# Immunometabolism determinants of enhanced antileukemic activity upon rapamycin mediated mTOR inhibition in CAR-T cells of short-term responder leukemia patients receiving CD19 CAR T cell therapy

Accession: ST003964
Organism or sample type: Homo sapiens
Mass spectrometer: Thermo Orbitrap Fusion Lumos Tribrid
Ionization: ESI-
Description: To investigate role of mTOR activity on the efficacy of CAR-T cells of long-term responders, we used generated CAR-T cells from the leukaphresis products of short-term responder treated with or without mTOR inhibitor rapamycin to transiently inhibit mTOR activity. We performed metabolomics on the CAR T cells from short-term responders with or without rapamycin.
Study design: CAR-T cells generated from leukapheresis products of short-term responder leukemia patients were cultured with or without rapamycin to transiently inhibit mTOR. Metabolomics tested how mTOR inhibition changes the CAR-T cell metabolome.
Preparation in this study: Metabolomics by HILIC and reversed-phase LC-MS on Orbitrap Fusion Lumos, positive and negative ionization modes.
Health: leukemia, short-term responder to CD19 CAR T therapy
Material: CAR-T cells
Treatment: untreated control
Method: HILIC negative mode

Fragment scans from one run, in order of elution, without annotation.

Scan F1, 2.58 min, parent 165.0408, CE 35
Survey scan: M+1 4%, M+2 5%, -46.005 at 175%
strong (>30%): 74.991 93.001 149.009
medium (5-30%): 59.967 91.022 92.027 93.034 121.029 165.040
weak (<5%): 41.998

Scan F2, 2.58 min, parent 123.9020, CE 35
strong (>30%): 41.998 123.902
medium (5-30%): 79.957
weak (<5%): 57.068 61.988 84.041 116.915

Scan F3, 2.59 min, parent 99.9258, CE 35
strong (>30%): 59.014

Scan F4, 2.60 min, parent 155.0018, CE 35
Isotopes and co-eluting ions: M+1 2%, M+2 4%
strong (>30%): 59.014

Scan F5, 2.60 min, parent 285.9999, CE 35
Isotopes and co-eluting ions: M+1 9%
strong (>30%): 59.014
weak (<5%): 141.957 201.978

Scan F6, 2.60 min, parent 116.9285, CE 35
strong (>30%): 99.925 116.928

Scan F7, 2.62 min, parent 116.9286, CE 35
strong (>30%): 100.926
weak (<5%): 59.014

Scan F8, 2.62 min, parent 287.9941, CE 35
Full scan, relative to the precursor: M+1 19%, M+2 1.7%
strong (>30%): 59.014
weak (<5%): 143.952 203.973

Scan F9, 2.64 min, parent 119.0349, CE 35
strong (>30%): 59.014

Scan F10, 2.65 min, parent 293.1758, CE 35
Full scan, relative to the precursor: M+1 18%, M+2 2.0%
strong (>30%): 136.089 193.159 220.146 221.154 236.105
medium (5-30%): 71.014 96.960 192.115 249.186 293.176

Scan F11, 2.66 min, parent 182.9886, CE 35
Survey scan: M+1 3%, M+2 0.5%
strong (>30%): 68.995 112.985
weak (<5%): 40.019

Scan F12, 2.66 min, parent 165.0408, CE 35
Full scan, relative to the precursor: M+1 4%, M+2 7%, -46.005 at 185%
strong (>30%): 74.991 93.001 149.009
medium (5-30%): 41.998 59.967 91.022 92.026 93.034 121.029 165.040

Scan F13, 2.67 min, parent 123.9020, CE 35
strong (>30%): 41.998 123.902
medium (5-30%): 79.957

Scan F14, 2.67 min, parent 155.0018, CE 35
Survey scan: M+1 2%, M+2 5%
strong (>30%): 59.014

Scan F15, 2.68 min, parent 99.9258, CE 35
strong (>30%): 59.014

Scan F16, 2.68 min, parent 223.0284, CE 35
strong (>30%): 59.014 74.990 93.001 149.009 223.028
medium (5-30%): 59.967 123.902 125.899 206.997
weak (<5%): 123.092

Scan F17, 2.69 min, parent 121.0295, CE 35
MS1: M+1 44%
strong (>30%): 59.014 61.018
medium (5-30%): 60.017 77.054 92.027 121.029

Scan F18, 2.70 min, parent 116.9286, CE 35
strong (>30%): 99.926 116.928

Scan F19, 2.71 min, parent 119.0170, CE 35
strong (>30%): 59.014

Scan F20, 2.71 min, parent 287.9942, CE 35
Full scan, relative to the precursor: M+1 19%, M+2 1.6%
strong (>30%): 59.014
weak (<5%): 143.952 203.973

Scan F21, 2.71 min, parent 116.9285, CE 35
strong (>30%): 100.926
medium (5-30%): 59.014

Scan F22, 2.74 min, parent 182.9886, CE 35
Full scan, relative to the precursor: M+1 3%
strong (>30%): 68.995 112.985
weak (<5%): 40.019

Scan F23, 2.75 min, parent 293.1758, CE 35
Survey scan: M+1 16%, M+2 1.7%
strong (>30%): 136.089 193.159 220.146 221.154 236.105
medium (5-30%): 71.014 96.960 192.115 249.186 293.176

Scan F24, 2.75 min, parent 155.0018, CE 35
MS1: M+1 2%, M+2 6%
strong (>30%): 59.014

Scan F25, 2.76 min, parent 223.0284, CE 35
strong (>30%): 59.014 74.991 93.001 149.009 223.028
medium (5-30%): 123.902 125.899 206.997
weak (<5%): 59.967 80.965

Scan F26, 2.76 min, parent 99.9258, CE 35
strong (>30%): 59.014

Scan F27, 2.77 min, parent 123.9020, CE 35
strong (>30%): 41.998 123.902
medium (5-30%): 79.957
weak (<5%): 71.881 88.908

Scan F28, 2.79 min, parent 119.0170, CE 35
strong (>30%): 59.014

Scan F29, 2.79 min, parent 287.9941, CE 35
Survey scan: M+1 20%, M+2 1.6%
strong (>30%): 59.014
weak (<5%): 143.952 203.973

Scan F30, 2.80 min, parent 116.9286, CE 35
strong (>30%): 99.926 116.928
